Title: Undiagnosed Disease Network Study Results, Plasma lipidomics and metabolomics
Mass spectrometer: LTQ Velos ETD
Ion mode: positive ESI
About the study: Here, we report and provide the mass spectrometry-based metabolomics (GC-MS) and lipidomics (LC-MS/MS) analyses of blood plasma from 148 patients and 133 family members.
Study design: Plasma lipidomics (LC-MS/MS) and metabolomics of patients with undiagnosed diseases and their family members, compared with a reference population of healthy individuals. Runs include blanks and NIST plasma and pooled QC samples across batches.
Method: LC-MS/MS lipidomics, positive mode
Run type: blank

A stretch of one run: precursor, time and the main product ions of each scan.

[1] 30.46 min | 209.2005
strong (>30%): 148.9634 190.9997 166.9925 139.0439 182.1369
medium (5-30%): 167.9335
weak (<5%): 153.1504 191.8657 99.0312 135.0691 181.2270 177.0430 171.9776

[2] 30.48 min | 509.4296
strong (>30%): 356.3312 154.0919 478.4294
medium (5-30%): 357.2827 449.4094 491.2270
weak (<5%): 123.0549 397.1991 479.4753 492.2489 295.2667 451.3897 243.1260 136.0168 386.2504 232.1327 421.3177 225.0657 248.2037 254.0478 468.3518 470.8823 467.3242 464.4739 351.2658 501.3009 410.0646 429.2864

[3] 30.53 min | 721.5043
strong (>30%): 397.3340 661.6396 595.4720 703.5322 704.3444 663.4350 627.9067 677.3279
medium (5-30%): 660.4681 604.7951 575.4287 691.2983 476.5460 442.2866 381.4482 560.2912 675.4563 441.3558 580.2913 565.3435 625.7382 606.1138 574.4215 650.3744 586.8482 593.7750 649.3857 537.6393 435.1407 618.7108 636.5718 367.1162 639.1817 685.4586 645.4606 656.7805

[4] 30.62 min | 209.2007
strong (>30%): 148.9658 190.9600 166.9810 139.0683
medium (5-30%): 182.1468 100.1231
weak (<5%): 166.2030 167.9619 181.1928 153.1759 110.1053 122.0935 69.0824 191.8962 83.0890 126.0674

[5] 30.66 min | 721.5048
strong (>30%): 413.7874 215.8710 158.0504 267.0935 644.0594 288.0903 716.8257 521.1431 133.0820 609.5035

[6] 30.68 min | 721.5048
strong (>30%): 636.3589 703.6761 662.3533 685.4279 704.4498 397.1696 546.6848
medium (5-30%): 691.6868 594.5259 702.6961 491.3879 663.3867 587.1498 553.3273 420.3795 595.6838 580.6997 428.2830 437.8714 621.4221 665.9375 442.2945 455.5353 619.3882 647.6986 579.4176 644.2494 541.3034 531.4011 302.0051 533.4795 566.9318 604.4554 618.4604 677.7209 373.1079

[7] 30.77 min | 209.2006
strong (>30%): 148.9346 190.9302 182.1708 166.9809 139.0381
medium (5-30%): 166.2076 100.0430 153.1694
weak (<5%): 152.1952 140.0464 167.9876 189.0906 192.0283

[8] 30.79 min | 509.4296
strong (>30%): 356.1770 478.3743
medium (5-30%): 154.0200 357.1976 449.4522 123.0501 491.1875
weak (<5%): 450.8596 473.0875 424.8358 492.2939 338.2949 423.8141 479.3637 451.8946 239.0413 401.7645 231.0744 427.2779 453.3297 413.3337 499.9812 315.2472 198.1116 393.8495 252.9691 418.3072 467.1315 168.0138 404.1674 275.8860 111.0231 419.0043

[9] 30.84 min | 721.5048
strong (>30%): 721.5014
medium (5-30%): 703.4773 636.4479 663.2188 661.1954 595.3682 397.3021 594.5037 704.3646
weak (<5%): 327.3593 675.6264 639.0325 623.4427 410.4870 579.6228 615.6840 605.0360 640.0975 685.4439 343.1841 443.3351 690.9873 291.3302 606.3839 627.3307 673.6638 413.2172 543.3685 597.8270 700.0812 581.3317 528.4914 649.4128 563.4882 350.4020 632.3283

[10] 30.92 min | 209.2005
strong (>30%): 148.9501 191.0176 167.0042 182.1312 139.1206
medium (5-30%): 100.0955 153.0485 167.9234
weak (<5%): 149.8922 134.9742 163.1094 83.0989 139.9805 69.0507 127.0979 122.1442 152.1126 181.1062

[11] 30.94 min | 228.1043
strong (>30%): 168.0000 186.9932 186.0054 210.1464 170.0113
medium (5-30%): 193.1040 211.1804 204.8845 185.0793 123.0932 193.8252 159.8620 150.1804 128.0126 112.1153 182.0966 213.0234 141.1756 98.1375
weak (<5%): 69.0779

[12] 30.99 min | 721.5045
strong (>30%): 636.4963 397.3786 703.4944 702.5704 595.5308 663.7012 667.6852 704.5688 686.4750 629.3735 606.4771 428.4050 443.4348 685.7126 604.0491
medium (5-30%): 442.4053 584.9216 601.6091 637.1208 661.5679 639.0670 679.3578 523.3275 631.2252 653.1348 647.2959 493.2538 650.6923 551.5095 635.6216 457.4428 317.0305 482.4611 594.4976 662.5383 677.5081

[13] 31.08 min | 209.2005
strong (>30%): 149.0417 191.1777 167.0878 139.0941
medium (5-30%): 182.2033 153.1213
weak (<5%): 139.9137 167.9401 192.2033 141.1812 121.0488

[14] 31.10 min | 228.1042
strong (>30%): 186.7794 168.0587
medium (5-30%): 211.2066 169.0790 169.9207 193.1491 175.2133 142.0098 152.1954
weak (<5%): 200.0312 107.9487 162.0789 209.1375 98.0090 185.2141 142.8940 165.0038 153.1886 126.9283 84.1186

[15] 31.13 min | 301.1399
strong (>30%): 245.1081 243.1903 170.9939 241.0849 179.1913
medium (5-30%): 283.0015 195.1941 259.3253 172.1546 200.1443 121.9397

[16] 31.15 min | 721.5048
strong (>30%): 661.5395 702.6577 663.4921 703.5543 636.4830 397.2367 441.2790
medium (5-30%): 685.6065 486.9728 470.2825 523.2380 664.4686 676.2193 455.4813 693.3329 638.7648 700.7595 627.3180 580.4510 717.5122 478.3909 443.2772 684.5986 679.2870 704.5897 595.2859 563.5590 396.2502 498.0605 535.2922 711.5064 581.0845 442.6629 606.7535 705.2332 495.3300

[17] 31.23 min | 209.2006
strong (>30%): 148.9482 190.9322 182.1666 167.1231 139.0071
medium (5-30%): 100.0980 166.0464 168.0798 153.0524
weak (<5%): 152.0231 85.0520 163.1325 110.1280 135.1610 191.8384 108.1160 177.1320 137.9778

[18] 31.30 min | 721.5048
strong (>30%): 703.7295 661.7776 571.4657 704.4244 662.9240 636.4003
medium (5-30%): 702.8625 483.6733 601.7130 594.2911 585.4728 451.3678 683.7664 655.7206 442.3959 302.7935 705.4962 397.2618 679.5121 437.2670 443.2386 465.5083 617.8189 669.7563 591.3531 372.1109 455.3179 239.1463 633.8330 491.3245 714.1000 674.4229 574.4141 539.5749 560.4984 357.1428

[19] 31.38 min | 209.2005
strong (>30%): 148.9699 190.9864
medium (5-30%): 167.0790 182.2093 139.0695 153.1156 100.1081
weak (<5%): 192.2366 152.1682 110.0564 122.0811 83.0697 168.0369 105.0104

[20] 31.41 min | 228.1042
strong (>30%): 187.0172 168.0254 211.0442 209.9737 170.0692 167.1057
medium (5-30%): 186.0550 183.9607 87.1113 175.1001 140.1672 205.0413 124.1269 109.9234 129.9577 156.1015 198.9355
weak (<5%): 141.1151 171.1708 109.0705

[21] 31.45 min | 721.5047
strong (>30%): 661.7217 595.3716 636.6482 703.6385 663.6473 702.9222 704.4572 685.6980 611.4450 661.0438 443.2944
medium (5-30%): 527.3479 603.7225 514.3478 640.1025 607.7871 684.8222 618.5344 712.0089 420.3495 587.1376 303.1183 533.4329 440.5085 404.1827 656.5834 469.2874 662.7629 494.5074 168.9546 617.6674 323.0044 585.0601 341.0880 637.4030 598.8898

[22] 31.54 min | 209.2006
strong (>30%): 148.9802 190.9772 166.9709 139.0901
medium (5-30%): 182.2063 153.1126 100.1302
weak (<5%): 168.0174 152.1316 150.0924 85.1056

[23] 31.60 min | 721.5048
strong (>30%): 636.1138 703.6931 661.4107 397.2042 663.4069 442.3157 595.2674 686.7052 533.5249 702.9545 664.0388 621.5022 605.1088
medium (5-30%): 690.0136 454.4337 585.6661 339.1655 662.5503 308.2764 273.1256 685.2779 441.2286 691.2711 704.5892 599.3280 705.2570 602.8193 677.6674 545.2426 407.1312 565.2778 361.4245 639.7769 651.6554 262.8758 443.3198

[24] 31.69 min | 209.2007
strong (>30%): 148.9134 190.9911 166.9628 139.0352 182.2129
medium (5-30%): 100.1023 166.0852
weak (<5%): 168.0776 189.8855 173.1144 192.0552 147.1857 154.0948 149.9683 121.0032 164.0807

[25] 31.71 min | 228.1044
strong (>30%): 186.9864 211.0229 169.1261 168.0124
medium (5-30%): 210.2446 170.0304 193.1744 186.0437 213.7592 174.9701 121.1138 140.8896 203.8269 187.9099 142.1209 119.1569 128.1385 209.2234 125.8945 136.1619
weak (<5%): 192.0763

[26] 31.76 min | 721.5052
strong (>30%): 636.3701 663.2827 702.9322 703.6382 465.4509 635.5422 639.1200
medium (5-30%): 661.3814 537.2180 442.2471 663.8882 578.4852 397.2921 685.4702 660.1307 527.8243 704.4174 337.7568 647.4368 609.5382 453.2049 574.5466 595.4068 385.3829 575.5361 299.1975 657.3791 455.1631 438.3770 383.1520 533.4520 606.1205 653.4629 585.9890 520.6951 679.3549

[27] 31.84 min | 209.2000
strong (>30%): 148.8998 190.9121 182.1737 166.9558 139.0841
medium (5-30%): 153.0973 152.0020 100.0877 167.9242 166.1653
weak (<5%): 192.0854 109.9971 181.0770 111.0073 83.1073 126.0626

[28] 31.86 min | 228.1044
strong (>30%): 168.0064 187.2063 186.1282 200.2119
medium (5-30%): 86.0712 182.1309 98.1305 193.2006 192.0772 129.0978 142.1053 184.9797
weak (<5%): 209.2003

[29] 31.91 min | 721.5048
strong (>30%): 703.0805 663.4489 636.3751 661.6532 685.5615 704.0363 686.4796 397.2023 713.5253 537.5535
medium (5-30%): 704.7956 679.4993 584.8915 646.7117 604.9825 660.7089 578.4639 412.3470 664.5230 594.3990 579.2053 425.4567 639.8791 635.3315 325.0974 587.7228 553.4227 580.5511 583.4772 344.2466 443.4070 435.9711 690.6367 385.2811 421.1585 582.1937

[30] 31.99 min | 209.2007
strong (>30%): 148.9780 191.0194 166.8931 182.1971 139.1017
medium (5-30%): 100.1030 167.8355 152.1590 189.7710 153.0680
weak (<5%): 150.0627 206.1441 83.0635 192.1288 86.0272

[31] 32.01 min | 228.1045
strong (>30%): 168.1246 186.9727 169.9365 210.0858 141.9787 186.1859 169.1388 193.1983
medium (5-30%): 165.1206 150.0724 184.1950 175.1718 200.1786 185.1248
weak (<5%): 182.2133 204.9661

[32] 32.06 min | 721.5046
strong (>30%): 703.5949 636.2436 397.2525 595.3546 661.3174
medium (5-30%): 675.7181 400.0833 585.0283 465.4023 685.4712 319.1639 702.3065 623.4061 443.2321 594.3644 644.2028 496.4989 639.3321 645.7127 534.3575 511.3931 392.1419 454.1873 441.2424 677.7986 219.2162 269.3268 609.3414 603.4459 593.4274 663.0038 338.3315 481.2466 686.2548 327.2613 448.3363

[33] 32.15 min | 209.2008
strong (>30%): 148.9135 190.9015 166.9824 182.2015
medium (5-30%): 139.0163 153.1370
weak (<5%): 167.9902 152.1154 100.1272 149.8281 138.0330 191.9960 183.0503

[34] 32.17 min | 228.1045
strong (>30%): 187.0736 170.0429 211.1926 168.1815
medium (5-30%): 182.1289 187.9113 186.1064 169.2001 142.0831 193.1824 126.0982 110.1067
weak (<5%): 157.1124 155.0822 124.0550

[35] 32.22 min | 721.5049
strong (>30%): 703.6614 636.2869 397.3376 704.5273 702.5483 685.5219 636.9793 595.2744 336.2519
medium (5-30%): 441.2803 661.2189 663.4681 664.4743 459.1683 583.4849 584.9648 605.9861 604.8845 581.3073 359.0341 639.6212 466.2001 662.6096 263.1552 695.0096 580.3282 493.3528 443.2925 545.1298 533.2582 527.2521 341.3744 647.1405 465.3524 617.7653 594.3143

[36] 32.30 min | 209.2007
strong (>30%): 148.9607 191.0696 166.9194 182.2050
medium (5-30%): 139.1122 100.0428 167.9193 153.0944 152.1650
weak (<5%): 191.9629 182.9951 149.9088 110.1334 135.9382 109.0988 173.1839 123.0432 122.0996 83.0407 206.2258 135.1420 126.0287

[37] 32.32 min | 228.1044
strong (>30%): 187.0232 167.9443 210.0946 211.1722
medium (5-30%): 169.9281 173.9494 182.1735 188.0025 184.1095 126.0951 175.0955 169.1265 167.0367 199.1629 86.0513 110.9379 107.9652
weak (<5%): 101.0795 110.0192 152.0569 204.9825 171.9954 104.0260 224.0645 192.1900

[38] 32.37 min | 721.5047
strong (>30%): 397.2922 663.8400 636.4103 661.1113 662.8495
medium (5-30%): 633.4193 661.7170 676.7788 703.6751 606.2253 468.7205 575.4712 667.6058 621.5745 638.5784 227.1619 253.1975 396.2499 622.6752 578.5736 603.7698 674.4559 666.1097 434.4152 611.7787 594.2698 595.1313 591.2742 483.4310 693.6883 537.3951 377.3388 646.4774 619.7966 479.9239 549.4572

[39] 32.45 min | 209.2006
strong (>30%): 148.9757 190.9426 166.9771 182.1866
medium (5-30%): 138.9862 100.1270
weak (<5%): 153.1939 167.9990 140.0402 136.0997 123.1219 170.9119

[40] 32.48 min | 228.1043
strong (>30%): 168.1078 187.0536 210.2547 193.2286 169.8176 211.1445
medium (5-30%): 154.1614 192.1907 134.0992 142.9892 182.1152 151.0744 101.1347 86.0897 126.0388 129.0706 88.0840 166.8388 183.2024
weak (<5%): 175.1298 114.0744
